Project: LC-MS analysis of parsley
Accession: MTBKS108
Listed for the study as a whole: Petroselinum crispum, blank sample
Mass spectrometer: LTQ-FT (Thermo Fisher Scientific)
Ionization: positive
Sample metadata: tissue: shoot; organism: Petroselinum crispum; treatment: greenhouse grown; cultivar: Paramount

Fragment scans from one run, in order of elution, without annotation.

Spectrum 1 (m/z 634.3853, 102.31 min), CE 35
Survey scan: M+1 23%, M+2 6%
|m/z|Intensity %|
|---|---|
|188.9857|9|
|191.0148|46|
|207.0442|61|
|218.9173|37|
|221.1106|47|
|234.9982|30|
|237.2307|12|
|249.1971|7|
|251.0126|100|
|263.0761|65|
|279.0991|15|
|294.9435|9|
|307.0896|13|
|323.0603|17|

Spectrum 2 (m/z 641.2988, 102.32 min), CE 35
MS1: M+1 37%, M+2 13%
|m/z|Intensity %|
|---|---|
|219.1514|39|
|255.2358|80|
|261.1339|19|
|280.9186|19|
|284.1803|26|
|413.3465|14|
|543.5475|31|
|568.4109|37|
|583.9559|42|
|624.3997|53|
|625.3256|100|

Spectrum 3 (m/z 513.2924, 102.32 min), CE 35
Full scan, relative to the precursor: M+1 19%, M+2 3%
|m/z|Intensity %|
|---|---|
|317.3342|58|
|441.2710|41|
|477.8419|74|
|479.3549|60|
|481.2299|62|
|494.4556|100|
|495.6542|53|

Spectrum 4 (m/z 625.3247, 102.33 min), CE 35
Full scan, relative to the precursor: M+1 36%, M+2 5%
|m/z|Intensity %|
|---|---|
|292.2760|31|
|345.3293|41|
|363.2543|89|
|364.1425|55|
|365.4012|43|
|373.3033|100|
|374.1561|83|
|375.2613|59|
|390.8616|78|
|391.9936|54|
|525.5208|33|
|564.2858|63|
|568.2221|31|
|569.6187|51|

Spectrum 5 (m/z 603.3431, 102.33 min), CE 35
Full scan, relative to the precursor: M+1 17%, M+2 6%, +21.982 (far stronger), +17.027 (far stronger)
|m/z|Intensity %|
|---|---|
|351.3914|74|
|365.1761|61|
|415.8049|30|
|475.4322|45|
|531.4130|81|
|539.6780|60|
|545.1414|100|
|557.6214|87|
|585.3000|27|

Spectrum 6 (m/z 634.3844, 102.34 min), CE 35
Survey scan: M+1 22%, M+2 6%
|m/z|Intensity %|
|---|---|
|191.0792|46|
|206.9537|62|
|219.0456|46|
|221.0777|29|
|234.9886|32|
|251.1233|100|
|263.0037|76|
|279.0584|19|
|295.0053|12|
|307.0456|13|
|309.1271|4|
|322.8963|12|
|351.1552|5|
|615.5394|5|

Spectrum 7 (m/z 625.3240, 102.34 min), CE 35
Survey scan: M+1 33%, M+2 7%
|m/z|Intensity %|
|---|---|
|291.3350|18|
|319.0506|27|
|345.0735|13|
|363.3459|100|
|364.2820|28|
|365.2498|20|
|372.3319|13|
|373.2215|12|
|374.3585|73|
|375.1107|10|
|392.1567|19|
|479.0875|11|
|569.6409|21|
|595.3206|27|

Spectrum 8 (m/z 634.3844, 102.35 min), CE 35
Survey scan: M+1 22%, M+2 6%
|m/z|Intensity %|
|---|---|
|191.0441|44|
|191.9064|24|
|206.9039|55|
|208.0587|24|
|219.0878|33|
|220.0907|15|
|221.1314|28|
|222.1406|31|
|235.0089|30|
|236.0783|15|
|251.0516|100|
|252.1716|30|
|262.9779|55|
|264.0488|35|

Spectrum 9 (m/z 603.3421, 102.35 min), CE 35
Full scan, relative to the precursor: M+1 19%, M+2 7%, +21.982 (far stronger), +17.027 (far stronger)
|m/z|Intensity %|
|---|---|
|441.3757|48|
|490.7876|100|
|529.6741|27|
|585.0603|42|

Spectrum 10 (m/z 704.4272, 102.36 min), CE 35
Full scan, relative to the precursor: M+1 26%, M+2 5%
|m/z|Intensity %|
|---|---|
|335.3670|11|
|341.2070|12|
|349.3355|16|
|380.3831|10|
|512.9599|28|
|556.6606|10|
|615.4805|9|
|644.9879|11|
|659.6929|22|
|660.4729|34|
|661.6942|11|
|667.5034|32|
|685.4368|100|
|686.4313|39|

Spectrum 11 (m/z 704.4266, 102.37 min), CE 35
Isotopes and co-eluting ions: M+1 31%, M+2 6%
|m/z|Intensity %|
|---|---|
|323.1547|20|
|352.1248|13|
|512.7724|46|
|519.2598|13|
|585.4622|34|
|603.6302|16|
|615.6680|14|
|643.6621|28|
|645.8902|25|
|660.3618|71|
|669.1977|12|
|676.3266|13|
|685.7967|100|
|686.6539|40|

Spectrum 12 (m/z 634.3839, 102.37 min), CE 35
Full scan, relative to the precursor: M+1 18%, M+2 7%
|m/z|Intensity %|
|---|---|
|190.9963|47|
|192.2080|25|
|207.0305|76|
|208.0419|29|
|219.0366|57|
|220.0415|26|
|221.1383|48|
|222.1202|26|
|234.9837|42|
|251.0062|100|
|252.0022|50|
|263.0261|81|
|264.0667|45|
|278.9396|20|

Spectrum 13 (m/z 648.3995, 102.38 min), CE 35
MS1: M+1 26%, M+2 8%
|m/z|Intensity %|
|---|---|
|191.1278|41|
|251.1096|39|
|263.2085|100|
|268.0499|11|
|293.2889|19|
|324.7121|15|
|341.0134|12|
|423.3770|14|
|424.2088|51|
|428.4465|12|
|479.2732|16|
|529.5110|13|
|591.3996|35|
|630.9927|14|

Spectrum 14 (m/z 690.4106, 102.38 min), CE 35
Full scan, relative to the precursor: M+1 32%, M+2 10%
|m/z|Intensity %|
|---|---|
|309.9463|38|
|441.4166|45|
|460.2165|32|
|482.3088|100|
|489.7307|42|
|545.4957|67|
|557.3806|40|
|606.2103|31|
|627.7151|75|
|645.4201|46|
|671.5765|86|
|672.5081|38|

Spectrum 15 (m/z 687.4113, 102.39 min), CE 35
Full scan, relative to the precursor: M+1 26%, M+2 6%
|m/z|Intensity %|
|---|---|
|271.1791|32|
|339.0349|40|
|343.3087|44|
|433.4961|36|
|439.3199|36|
|453.3205|51|
|476.7081|39|
|481.3840|50|
|512.9905|42|
|598.8763|35|
|601.5399|37|
|625.6678|56|
|627.6040|100|
|669.4534|93|

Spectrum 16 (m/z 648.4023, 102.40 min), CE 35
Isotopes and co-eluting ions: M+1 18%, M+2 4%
|m/z|Intensity %|
|---|---|
|191.1840|46|
|206.8526|39|
|221.1705|64|
|244.0285|17|
|250.9873|23|
|365.6797|34|
|367.0399|21|
|368.7104|29|
|424.3212|56|
|465.2133|100|
|480.2537|21|
|483.9464|28|
|590.8332|23|
|630.6291|66|

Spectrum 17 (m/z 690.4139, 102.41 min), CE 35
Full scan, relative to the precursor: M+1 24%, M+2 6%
|m/z|Intensity %|
|---|---|
|220.2064|36|
|404.4918|36|
|426.3393|59|
|471.9773|65|
|477.5577|32|
|490.4543|60|
|557.4659|50|
|615.4966|36|
|629.7901|64|
|643.3907|43|
|649.2662|100|
|653.6318|36|
|671.8035|96|
|673.4080|59|

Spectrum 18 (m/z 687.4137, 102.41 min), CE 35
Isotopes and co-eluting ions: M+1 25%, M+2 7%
|m/z|Intensity %|
|---|---|
|423.7283|46|
|529.5212|25|
|597.6450|51|
|609.6216|52|
|624.8120|25|
|629.7249|34|
|668.5395|44|
|669.4187|100|

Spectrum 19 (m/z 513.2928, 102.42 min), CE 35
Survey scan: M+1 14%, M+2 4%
|m/z|Intensity %|
|---|---|
|235.0063|8|
|319.0304|11|
|456.4827|26|
|470.1526|41|
|480.2446|18|
|496.6802|100|
|497.6659|23|
|498.8091|13|

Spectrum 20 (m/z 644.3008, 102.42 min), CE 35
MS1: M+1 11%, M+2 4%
|m/z|Intensity %|
|---|---|
|249.2330|100|
|324.0594|45|
|434.1078|48|
|455.3527|87|
|544.6367|48|
|600.6100|37|

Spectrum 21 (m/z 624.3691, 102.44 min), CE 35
|m/z|Intensity %|
|---|---|
|190.9091|24|
|210.0963|29|
|222.9388|24|
|236.0658|30|
|236.9549|25|
|252.0790|38|
|252.8929|38|
|253.9857|30|
|265.0545|24|
|266.0117|21|
|297.9382|24|
|363.2801|100|
|514.1022|22|
|549.2989|34|

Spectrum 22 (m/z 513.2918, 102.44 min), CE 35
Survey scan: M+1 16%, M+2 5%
|m/z|Intensity %|
|---|---|
|401.8156|40|
|459.2557|100|
|468.2000|56|
|471.4504|36|
|495.7211|62|
|496.7803|30|

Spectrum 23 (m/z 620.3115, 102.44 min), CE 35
|m/z|Intensity %|
|---|---|
|176.8570|9|
|191.0392|53|
|207.0357|66|
|218.9488|49|
|220.9524|26|
|234.9348|42|
|251.1354|100|
|263.0664|71|
|279.0602|21|
|294.9708|13|
|306.7974|8|
|323.1894|27|
|350.9832|9|
|512.8760|23|

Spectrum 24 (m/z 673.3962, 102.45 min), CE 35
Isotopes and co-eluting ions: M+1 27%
|m/z|Intensity %|
|---|---|
|218.9648|52|
|220.7529|16|
|251.0596|39|
|261.1473|18|
|293.1392|29|
|323.0656|63|
|409.2292|27|
|512.4911|29|
|513.1209|49|
|585.5052|17|
|615.6909|47|
|629.1970|32|
|654.5118|27|
|655.2792|100|

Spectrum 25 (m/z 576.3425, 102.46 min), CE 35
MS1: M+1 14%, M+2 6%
|m/z|Intensity %|
|---|---|
|163.0429|10|
|177.0430|8|
|191.0443|20|
|206.9367|69|
|219.0121|27|
|235.0528|6|
|251.0913|100|
|263.0988|39|
|278.9136|13|
|294.9302|15|
|306.9961|10|
|338.7975|8|
|350.9381|5|
|469.0225|15|

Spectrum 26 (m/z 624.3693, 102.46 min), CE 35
|m/z|Intensity %|
|---|---|
|193.0146|39|
|207.1662|26|
|209.0919|30|
|218.8876|27|
|220.9212|35|
|223.0892|40|
|252.0088|35|
|252.9877|100|
|254.0659|27|
|263.2358|25|
|265.2168|48|
|280.0610|28|
|324.7968|29|
|363.2085|69|

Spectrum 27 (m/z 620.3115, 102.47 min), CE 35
|m/z|Intensity %|
|---|---|
|190.9437|49|
|207.0166|52|
|218.9598|36|
|221.0319|16|
|234.9168|40|
|237.0546|7|
|251.0837|100|
|262.9512|59|
|278.9780|28|
|294.9167|15|
|306.9249|13|
|322.9392|26|
|350.8582|11|
|512.9031|17|

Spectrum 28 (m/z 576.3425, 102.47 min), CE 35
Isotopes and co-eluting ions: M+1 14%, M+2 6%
|m/z|Intensity %|
|---|---|
|162.9643|10|
|191.0131|24|
|207.0167|75|
|208.1030|11|
|218.9665|26|
|234.9734|9|
|251.0562|100|
|252.1281|20|
|263.0148|39|
|278.8943|17|
|295.0290|16|
|306.8439|9|
|350.7921|10|
|468.9803|21|

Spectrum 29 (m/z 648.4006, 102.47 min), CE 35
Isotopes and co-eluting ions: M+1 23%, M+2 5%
|m/z|Intensity %|
|---|---|
|250.9970|41|
|261.3080|27|
|263.1266|21|
|285.3243|17|
|323.1927|18|
|423.1161|15|
|424.1955|70|
|460.9384|13|
|479.2593|30|
|529.1840|19|
|589.4238|100|
|591.4798|15|
|592.5716|84|
|630.4295|14|

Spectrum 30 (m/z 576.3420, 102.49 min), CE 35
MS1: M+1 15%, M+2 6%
|m/z|Intensity %|
|---|---|
|163.0542|13|
|191.0034|18|
|207.0750|68|
|219.0755|27|
|221.1763|5|
|235.0642|8|
|251.1072|100|
|263.0688|40|
|279.0255|15|
|295.0027|14|
|307.0228|11|
|338.7950|6|
|350.8335|11|
|468.9254|18|

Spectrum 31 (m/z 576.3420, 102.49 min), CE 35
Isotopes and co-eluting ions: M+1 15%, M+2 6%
|m/z|Intensity %|
|---|---|
|163.0370|11|
|190.9538|24|
|207.0241|82|
|208.0716|13|
|218.9505|27|
|251.0257|100|
|252.0569|20|
|263.0439|39|
|264.0068|10|
|278.8425|16|
|294.9337|16|
|306.8894|8|
|350.8038|9|
|468.9455|27|

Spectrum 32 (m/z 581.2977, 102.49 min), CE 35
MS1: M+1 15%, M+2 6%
|m/z|Intensity %|
|---|---|
|192.9165|32|
|210.0875|26|
|221.1134|26|
|253.0414|30|
|265.1189|25|
|265.9399|27|
|274.9683|26|
|319.1734|100|
|470.8730|28|
|471.7748|25|
|472.6708|21|
|493.2265|22|
|521.4474|23|
|563.2820|59|

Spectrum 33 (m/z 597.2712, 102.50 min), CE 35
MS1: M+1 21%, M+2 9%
|m/z|Intensity %|
|---|---|
|205.2182|22|
|281.1927|25|
|350.3348|25|
|367.2177|22|
|419.5103|20|
|444.2426|25|
|493.3005|38|
|508.1804|38|
|533.4722|20|
|537.1724|31|
|538.4945|28|
|565.1372|56|
|578.3451|100|
|579.2401|61|

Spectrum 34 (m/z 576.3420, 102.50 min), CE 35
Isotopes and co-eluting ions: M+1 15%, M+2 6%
|m/z|Intensity %|
|---|---|
|190.9929|34|
|192.0133|17|
|207.0119|83|
|208.0379|56|
|219.0080|27|
|220.0463|22|
|251.0776|100|
|252.0744|85|
|253.0889|22|
|262.9632|41|
|264.0322|34|
|278.9504|21|
|469.0784|17|
|469.9590|33|

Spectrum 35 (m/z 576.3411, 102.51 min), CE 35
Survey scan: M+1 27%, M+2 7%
|m/z|Intensity %|
|---|---|
|190.9859|37|
|206.9630|82|
|208.0265|65|
|209.0469|27|
|219.0425|33|
|220.0723|25|
|251.0481|100|
|252.0550|88|
|252.9497|41|
|263.0691|43|
|264.0435|34|
|278.9899|25|
|295.9609|16|
|469.8368|38|

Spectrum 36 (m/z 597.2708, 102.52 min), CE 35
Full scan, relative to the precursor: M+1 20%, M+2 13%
|m/z|Intensity %|
|---|---|
|255.2392|15|
|301.2308|45|
|310.9258|21|
|369.0648|25|
|380.2595|26|
|423.3434|18|
|428.2692|21|
|465.3649|61|
|505.3802|54|
|538.6729|13|
|547.5472|14|
|550.5391|19|
|578.3564|99|
|579.3228|100|

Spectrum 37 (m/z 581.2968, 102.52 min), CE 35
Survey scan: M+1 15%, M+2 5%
|m/z|Intensity %|
|---|---|
|319.3515|100|

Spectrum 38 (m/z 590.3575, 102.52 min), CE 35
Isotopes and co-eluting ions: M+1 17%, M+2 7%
|m/z|Intensity %|
|---|---|
|176.9818|13|
|190.9902|45|
|206.9821|93|
|218.9504|25|
|235.1359|12|
|251.0429|100|
|263.1296|44|
|278.8582|10|
|375.3454|10|
|468.9850|16|
|530.1710|31|
|531.3307|27|
|558.5395|12|
|571.4024|36|

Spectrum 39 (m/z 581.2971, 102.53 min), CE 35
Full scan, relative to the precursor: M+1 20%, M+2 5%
|m/z|Intensity %|
|---|---|
|581.3679|100|

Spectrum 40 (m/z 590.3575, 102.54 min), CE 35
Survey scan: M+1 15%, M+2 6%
|m/z|Intensity %|
|---|---|
|177.0349|6|
|191.0202|27|
|206.9746|83|
|219.0312|45|
|221.0970|21|
|235.1429|11|
|237.0417|5|
|251.0858|100|
|262.9955|59|
|278.7496|10|
|294.9702|15|
|306.8458|11|
|514.4949|4|
|531.6006|5|

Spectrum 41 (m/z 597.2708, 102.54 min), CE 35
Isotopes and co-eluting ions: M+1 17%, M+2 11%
|m/z|Intensity %|
|---|---|
|247.0586|36|
|305.1906|98|
|353.3199|56|
|429.4042|47|
|474.5200|100|
|554.9017|42|
|580.1902|52|

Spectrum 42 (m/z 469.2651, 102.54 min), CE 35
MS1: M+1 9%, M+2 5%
|m/z|Intensity %|
|---|---|
|162.9899|12|
|171.0922|23|
|237.0542|24|
|316.8770|16|
|329.1325|14|
|333.1246|19|
|368.9656|20|
|405.0966|22|
|411.4753|26|
|425.2953|100|
|435.9801|10|
|441.1393|14|
|442.3067|44|
|451.3712|26|

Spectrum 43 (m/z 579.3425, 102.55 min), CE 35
|m/z|Intensity %|
|---|---|
|190.9188|29|
|206.9997|48|
|208.1318|49|
|209.0354|55|
|210.0525|20|
|221.0484|25|
|250.9880|55|
|251.9818|56|
|253.0494|100|
|254.1313|28|
|263.0595|21|
|264.1225|22|
|265.0864|36|
|470.9119|24|

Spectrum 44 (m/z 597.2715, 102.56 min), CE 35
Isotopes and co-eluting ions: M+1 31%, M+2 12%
|m/z|Intensity %|
|---|---|
|189.2495|32|
|266.4511|56|
|480.6365|100|
|551.4738|39|

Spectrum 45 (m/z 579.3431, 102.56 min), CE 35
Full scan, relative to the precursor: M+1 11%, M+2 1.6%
|m/z|Intensity %|
|---|---|
|190.9632|33|
|207.0567|57|
|208.0161|36|
|208.9862|68|
|221.0546|29|
|251.0031|61|
|252.0685|51|
|253.0685|100|
|254.1088|19|
|263.0794|28|
|264.1185|26|
|265.0365|36|
|278.9169|20|
|470.8523|34|

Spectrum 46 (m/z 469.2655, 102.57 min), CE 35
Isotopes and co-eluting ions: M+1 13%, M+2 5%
|m/z|Intensity %|
|---|---|
|205.0366|45|
|251.1195|100|
|343.1141|40|
|370.0875|35|
|441.3998|32|
|451.3530|99|

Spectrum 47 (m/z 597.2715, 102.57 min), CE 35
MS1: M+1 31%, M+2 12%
|m/z|Intensity %|
|---|---|
|237.2952|76|
|419.2542|100|
|482.2543|39|
|580.7750|53|

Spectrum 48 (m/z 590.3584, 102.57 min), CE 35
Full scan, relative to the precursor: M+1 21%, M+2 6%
|m/z|Intensity %|
|---|---|
|191.0167|45|
|192.0337|16|
|207.0270|100|
|208.0636|73|
|218.9820|35|
|220.1289|29|
|221.0697|14|
|222.1051|12|
|251.0304|97|
|252.1242|100|
|263.0436|39|
|264.0560|52|
|278.9902|13|
|469.4665|10|

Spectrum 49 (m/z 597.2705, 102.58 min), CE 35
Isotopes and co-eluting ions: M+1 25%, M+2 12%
|m/z|Intensity %|
|---|---|
|415.3132|100|
|467.1378|90|
|555.6296|28|
|581.3358|73|

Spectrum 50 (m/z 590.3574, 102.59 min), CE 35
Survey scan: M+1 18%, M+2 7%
|m/z|Intensity %|
|---|---|
|177.0264|12|
|191.0249|37|
|191.9815|15|
|207.0107|91|
|208.0535|58|
|218.9980|36|
|220.0541|22|
|221.1505|9|
|222.0997|19|
|250.9851|100|
|252.0599|73|
|263.0730|44|
|264.0519|46|
|295.1505|10|

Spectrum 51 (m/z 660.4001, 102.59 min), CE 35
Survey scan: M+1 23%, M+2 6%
|m/z|Intensity %|
|---|---|
|221.8427|15|
|251.1238|16|
|327.3138|21|
|460.8229|12|
|469.1226|18|
|494.4805|14|
|510.5505|15|
|543.0966|23|
|560.6392|10|
|598.6827|11|
|601.5984|13|
|616.4695|100|
|641.6974|38|
|642.7649|68|

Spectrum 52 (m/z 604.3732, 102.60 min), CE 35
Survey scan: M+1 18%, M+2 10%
|m/z|Intensity %|
|---|---|
|177.0889|5|
|191.0803|9|
|207.1161|58|
|219.0040|10|
|221.0796|7|
|235.1245|7|
|251.0392|100|
|263.0566|36|
|279.1588|4|
|294.8511|6|
|306.9597|8|
|350.8488|10|
|427.0105|3|
|469.0029|12|

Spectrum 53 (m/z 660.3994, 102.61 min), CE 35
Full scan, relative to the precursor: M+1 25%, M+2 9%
|m/z|Intensity %|
|---|---|
|251.1379|33|
|268.0372|14|
|377.2566|44|
|378.4328|14|
|414.4888|17|
|433.2682|18|
|468.7654|50|
|541.5727|38|
|599.5486|20|
|613.6013|19|
|616.2247|82|
|628.1810|43|
|641.8283|100|
|642.7219|23|

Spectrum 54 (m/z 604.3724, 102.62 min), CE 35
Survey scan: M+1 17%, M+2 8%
|m/z|Intensity %|
|---|---|
|174.9522|6|
|177.0803|15|
|190.9690|23|
|207.0972|100|
|219.0810|32|
|221.1047|17|
|251.1208|86|
|263.0116|62|
|264.9914|6|
|278.9399|11|
|295.1124|11|
|306.9016|9|
|469.1823|7|
|586.2245|5|

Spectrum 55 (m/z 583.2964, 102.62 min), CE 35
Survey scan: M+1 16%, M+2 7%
|m/z|Intensity %|
|---|---|
|319.1638|100|

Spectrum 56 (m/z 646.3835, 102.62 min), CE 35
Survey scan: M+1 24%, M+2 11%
|m/z|Intensity %|
|---|---|
|258.2435|38|
|379.1088|66|
|404.0886|65|
|464.3856|46|
|497.5796|46|
|627.8038|90|
|628.8694|100|

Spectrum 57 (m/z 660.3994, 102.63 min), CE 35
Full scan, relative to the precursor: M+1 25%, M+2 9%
|m/z|Intensity %|
|---|---|
|221.0415|9|
|272.1820|5|
|279.8938|5|
|307.0176|5|
|350.2296|5|
|353.2490|100|
|526.4501|8|
|530.9753|7|
|562.8694|9|
|573.2261|17|
|603.5401|12|
|605.5156|7|
|617.4296|49|
|643.2809|27|

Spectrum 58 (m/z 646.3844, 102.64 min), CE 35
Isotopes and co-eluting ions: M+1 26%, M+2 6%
|m/z|Intensity %|
|---|---|
|301.2558|57|
|360.3574|98|
|434.1473|57|
|513.8726|100|
|557.6107|77|
|571.3235|51|
|609.4917|38|
|627.8724|35|

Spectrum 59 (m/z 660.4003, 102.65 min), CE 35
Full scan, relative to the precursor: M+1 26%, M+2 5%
|m/z|Intensity %|
|---|---|
|309.1702|12|
|317.3431|10|
|353.1708|100|
|457.3132|12|
|493.7098|24|
|512.9272|27|
|547.5089|21|
|600.8063|10|
|617.4202|79|
|618.3138|20|
|622.2211|19|
|629.6452|16|
|633.3340|17|
|643.6734|19|

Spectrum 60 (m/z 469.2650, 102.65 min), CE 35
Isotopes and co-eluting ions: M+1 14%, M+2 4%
|m/z|Intensity %|
|---|---|
|230.1165|93|
|259.0958|91|
|351.9697|48|
|409.2674|100|
|442.4680|66|
|451.4171|94|

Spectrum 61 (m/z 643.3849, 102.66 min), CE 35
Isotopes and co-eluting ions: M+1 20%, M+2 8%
|m/z|Intensity %|
|---|---|
|267.0197|66|
|289.1465|100|
|414.7913|43|
|597.4256|66|
|614.6705|63|
|625.0887|47|

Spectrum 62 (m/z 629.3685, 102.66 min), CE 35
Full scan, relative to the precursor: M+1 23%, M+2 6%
|m/z|Intensity %|
|---|---|
|207.0211|85|
|219.0902|30|
|251.0786|100|
|263.0410|38|
|278.8598|29|
|295.1389|12|
|333.3234|12|
|338.9039|19|
|350.9932|48|
|374.4369|15|
|426.3499|17|
|468.3462|69|
|469.1310|91|
|553.0389|23|

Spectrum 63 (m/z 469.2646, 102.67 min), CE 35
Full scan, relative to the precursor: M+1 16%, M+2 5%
|m/z|Intensity %|
|---|---|
|188.8110|58|
|397.6046|39|
|455.5133|100|

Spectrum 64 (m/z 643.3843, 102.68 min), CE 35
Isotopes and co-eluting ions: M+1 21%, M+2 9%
|m/z|Intensity %|
|---|---|
|289.2446|56|
|333.2625|38|
|363.3129|60|
|515.6528|20|
|516.7936|63|
|596.5668|32|
|598.8226|62|
|607.5232|42|
|624.5318|23|
|625.4566|100|

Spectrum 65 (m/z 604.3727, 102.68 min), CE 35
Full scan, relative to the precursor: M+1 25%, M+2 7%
|m/z|Intensity %|
|---|---|
|191.0721|41|
|203.1953|10|
|207.0119|100|
|208.0547|34|
|219.0344|14|
|220.0047|15|
|251.1410|70|
|252.0847|59|
|263.0047|24|
|264.1597|26|
|278.9992|12|
|350.6656|13|
|469.3207|9|
|546.2575|17|

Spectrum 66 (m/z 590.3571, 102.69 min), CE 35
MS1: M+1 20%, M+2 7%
|m/z|Intensity %|
|---|---|
|208.0968|20|
|209.2353|22|
|220.1567|16|
|221.0811|53|
|223.0607|19|
|251.0637|39|
|264.2318|13|
|265.2897|12|
|307.0629|20|
|350.2311|21|
|480.3573|13|
|534.6192|29|
|573.7275|100|
|575.2997|17|

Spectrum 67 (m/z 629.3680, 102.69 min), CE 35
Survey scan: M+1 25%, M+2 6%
|m/z|Intensity %|
|---|---|
|190.9984|20|
|207.0874|60|
|219.2099|23|
|235.1013|11|
|251.0892|100|
|262.8965|27|
|294.9638|10|
|350.9342|11|
|426.3847|8|
|427.1360|9|
|468.1152|11|
|469.1201|41|
|553.4160|49|
|569.3288|15|

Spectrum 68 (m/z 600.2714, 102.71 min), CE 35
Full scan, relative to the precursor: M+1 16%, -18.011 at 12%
|m/z|Intensity %|
|---|---|
|172.1280|42|
|278.2015|65|
|280.7775|12|
|308.0395|29|
|366.3718|31|
|401.1790|24|
|429.1773|29|
|453.1434|19|
|510.4342|38|
|542.3331|100|
|582.4866|13|

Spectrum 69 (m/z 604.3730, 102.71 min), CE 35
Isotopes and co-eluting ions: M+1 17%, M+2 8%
|m/z|Intensity %|
|---|---|
|190.9080|29|
|206.9960|65|
|219.0386|45|
|221.0207|14|
|251.1442|100|
|252.0936|44|
|263.1638|17|
|278.9824|24|
|294.7782|21|
|350.8441|20|
|560.3166|19|
|561.5690|14|
|586.9971|12|
|587.7098|17|

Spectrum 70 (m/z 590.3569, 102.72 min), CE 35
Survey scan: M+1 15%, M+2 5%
|m/z|Intensity %|
|---|---|
|206.8544|34|
|208.0843|79|
|208.8680|78|
|218.9079|23|
|220.0657|34|
|220.9944|31|
|251.1141|25|
|263.0175|94|
|264.0070|38|
|279.2668|47|
|353.1602|21|
|468.9379|23|
|519.4691|100|
|532.4479|66|

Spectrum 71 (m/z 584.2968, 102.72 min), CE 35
|m/z|Intensity %|
|---|---|
|583.3945|100|
|584.3221|6|

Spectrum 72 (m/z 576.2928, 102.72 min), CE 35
|m/z|Intensity %|
|---|---|
|163.0795|13|
|177.0419|6|
|190.9666|26|
|207.0445|79|
|218.9742|32|
|235.0017|9|
|251.1059|100|
|263.0710|48|
|279.0002|13|
|295.0216|16|
|306.9571|10|
|338.8706|7|
|350.8333|14|
|468.8102|23|

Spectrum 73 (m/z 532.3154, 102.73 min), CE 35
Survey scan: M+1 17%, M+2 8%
|m/z|Intensity %|
|---|---|
|159.0822|2|
|162.9994|34|
|177.0571|3|
|191.0095|6|
|206.9189|100|
|219.0549|3|
|251.0991|40|
|263.0067|21|
|294.9174|23|
|306.8253|3|
|350.8400|9|
|382.8641|6|
|424.8431|31|
|513.5043|2|

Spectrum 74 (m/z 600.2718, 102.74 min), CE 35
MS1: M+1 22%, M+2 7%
|m/z|Intensity %|
|---|---|
|247.0546|34|
|319.1320|26|
|365.3628|33|
|377.1253|41|
|387.2033|35|
|411.4775|27|
|470.5424|46|
|517.2988|20|
|523.5598|17|
|539.6175|40|
|568.3844|100|
|581.4943|94|
|582.4983|87|
|583.3145|18|

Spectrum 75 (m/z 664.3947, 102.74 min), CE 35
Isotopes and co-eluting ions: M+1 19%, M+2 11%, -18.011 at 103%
|m/z|Intensity %|
|---|---|
|191.1050|3|
|219.0389|4|
|221.0295|20|
|234.8521|5|
|251.1045|6|
|263.0336|6|
|265.0574|3|
|323.0395|3|
|495.2880|4|
|551.2276|38|
|552.3057|5|
|607.2795|100|
|608.4540|10|
|646.6242|13|

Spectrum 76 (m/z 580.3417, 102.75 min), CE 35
|m/z|Intensity %|
|---|---|
|190.9539|36|
|207.0598|31|
|208.9554|98|
|210.0590|49|
|221.0666|33|
|222.2404|22|
|251.0867|37|
|252.0571|51|
|253.0425|100|
|253.9162|89|
|263.0056|30|
|263.9921|47|
|265.2121|77|
|470.2428|41|

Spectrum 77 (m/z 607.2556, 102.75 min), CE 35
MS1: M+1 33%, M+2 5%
|m/z|Intensity %|
|---|---|
|487.3610|3|
|501.3008|1|
|519.2836|15|
|529.2193|2|
|547.2519|96|
|548.2243|5|
|551.1923|2|
|561.2183|3|
|575.3367|3|
|579.2614|100|
|580.2639|4|
|589.3160|5|

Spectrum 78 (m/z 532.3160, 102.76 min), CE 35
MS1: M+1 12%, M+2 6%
|m/z|Intensity %|
|---|---|
|158.9326|4|
|162.9506|37|
|190.9265|5|
|207.0466|100|
|219.0564|3|
|234.9195|3|
|251.0684|33|
|263.0616|20|
|294.9747|18|
|307.0173|3|
|350.9227|7|
|382.7622|6|
|424.0924|4|
|424.8151|29|

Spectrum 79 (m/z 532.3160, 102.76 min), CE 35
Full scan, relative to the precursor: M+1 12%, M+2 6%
|m/z|Intensity %|
|---|---|
|163.0189|23|
|164.0762|12|
|190.9596|5|
|206.9926|100|
|208.0257|63|
|251.0771|28|
|252.0379|27|
|262.9984|15|
|264.0063|13|
|294.9039|12|
|295.8505|16|
|351.9427|8|
|425.0861|23|
|425.9437|29|

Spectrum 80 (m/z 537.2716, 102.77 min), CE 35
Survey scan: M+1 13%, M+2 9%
|m/z|Intensity %|
|---|---|
|207.0199|87|
|209.0484|65|
|210.1709|48|
|211.1493|47|
|249.1351|53|
|253.1122|84|
|254.3106|51|
|280.8344|43|
|363.2323|42|
|427.8827|42|
|459.4558|51|
|463.2246|94|
|476.3878|100|
|505.4359|64|

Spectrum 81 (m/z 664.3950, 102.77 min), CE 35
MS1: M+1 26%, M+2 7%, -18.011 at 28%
|m/z|Intensity %|
|---|---|
|207.0128|4|
|219.0830|6|
|221.0563|26|
|235.0012|5|
|251.1438|8|
|263.1161|9|
|264.9728|4|
|322.8938|3|
|495.2101|4|
|551.2187|39|
|552.3198|13|
|607.2798|100|
|608.3967|30|
|646.6307|13|

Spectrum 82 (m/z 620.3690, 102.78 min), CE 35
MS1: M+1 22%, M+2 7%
|m/z|Intensity %|
|---|---|
|191.1502|35|
|207.1213|31|
|217.1263|23|
|234.9640|20|
|250.9096|77|
|262.9408|77|
|349.1397|26|
|440.2095|22|
|512.9404|31|
|545.3591|26|
|561.3657|100|
|577.8062|19|
|589.5992|19|
|602.8322|34|

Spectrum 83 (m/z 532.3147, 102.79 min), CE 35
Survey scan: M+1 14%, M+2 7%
|m/z|Intensity %|
|---|---|
|162.9761|33|
|206.9798|100|
|208.0762|30|
|251.0552|39|
|252.0694|13|
|263.0088|18|
|264.0909|8|
|294.8930|18|
|295.9152|7|
|350.8093|7|
|382.7979|8|
|424.3257|11|
|425.0250|23|
|426.0004|15|

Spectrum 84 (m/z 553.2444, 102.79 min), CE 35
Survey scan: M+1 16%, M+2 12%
|m/z|Intensity %|
|---|---|
|161.0734|9|
|277.1744|100|
|377.3673|10|
|393.2147|26|
|421.4427|11|
|455.2914|9|
|465.3801|38|
|496.5047|13|
|507.3731|9|
|508.5347|10|
|521.6612|9|
|523.3744|19|
|534.3377|16|
|535.2601|25|

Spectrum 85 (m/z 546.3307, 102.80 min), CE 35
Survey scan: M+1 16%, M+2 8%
|m/z|Intensity %|
|---|---|
|159.0150|2|
|162.9589|34|
|177.0325|4|
|190.9974|6|
|207.0081|100|
|219.0021|4|
|221.0706|6|
|234.9997|3|
|251.1079|33|
|263.0594|21|
|294.7366|8|
|307.0818|3|
|350.9286|2|
|424.9457|6|

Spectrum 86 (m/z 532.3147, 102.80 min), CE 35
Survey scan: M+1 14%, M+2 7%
|m/z|Intensity %|
|---|---|
|162.9770|23|
|164.0455|15|
|206.9938|100|
|208.0387|68|
|209.1151|27|
|251.0645|32|
|252.0611|24|
|262.9836|14|
|263.9551|18|
|294.7759|15|
|295.8663|19|
|424.8281|21|
|425.9033|40|
|426.9896|11|

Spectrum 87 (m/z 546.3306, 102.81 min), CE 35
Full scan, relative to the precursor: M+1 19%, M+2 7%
|m/z|Intensity %|
|---|---|
|159.0667|2|
|163.0054|30|
|177.0099|6|
|191.0755|6|
|207.0275|100|
|219.0434|6|
|221.1057|6|
|235.0501|3|
|251.1033|33|
|263.0686|26|
|294.8970|8|
|307.0959|3|
|350.8268|4|
|425.1030|5|

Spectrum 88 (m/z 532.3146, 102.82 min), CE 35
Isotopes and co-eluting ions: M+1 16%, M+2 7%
|m/z|Intensity %|
|---|---|
|163.0334|23|
|164.0233|14|
|207.0005|100|
|208.0576|69|
|209.0350|52|
|251.0452|29|
|252.0618|22|
|253.0536|19|
|263.0287|17|
|264.0707|14|
|295.8911|18|
|425.1486|16|
|426.0190|37|
|426.9197|18|

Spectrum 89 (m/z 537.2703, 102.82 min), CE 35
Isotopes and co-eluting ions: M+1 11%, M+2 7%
|m/z|Intensity %|
|---|---|
|231.1680|1|
|275.1614|1|
|537.2768|100|

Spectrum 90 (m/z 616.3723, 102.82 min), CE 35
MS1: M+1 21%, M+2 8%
|m/z|Intensity %|
|---|---|
|355.2549|22|
|431.8896|46|
|471.4290|21|
|558.5528|21|
|559.6442|34|
|572.8123|77|
|581.5403|16|
|598.7737|100|

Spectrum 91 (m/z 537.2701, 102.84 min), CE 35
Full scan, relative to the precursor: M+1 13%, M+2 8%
|m/z|Intensity %|
|---|---|
|275.1291|100|
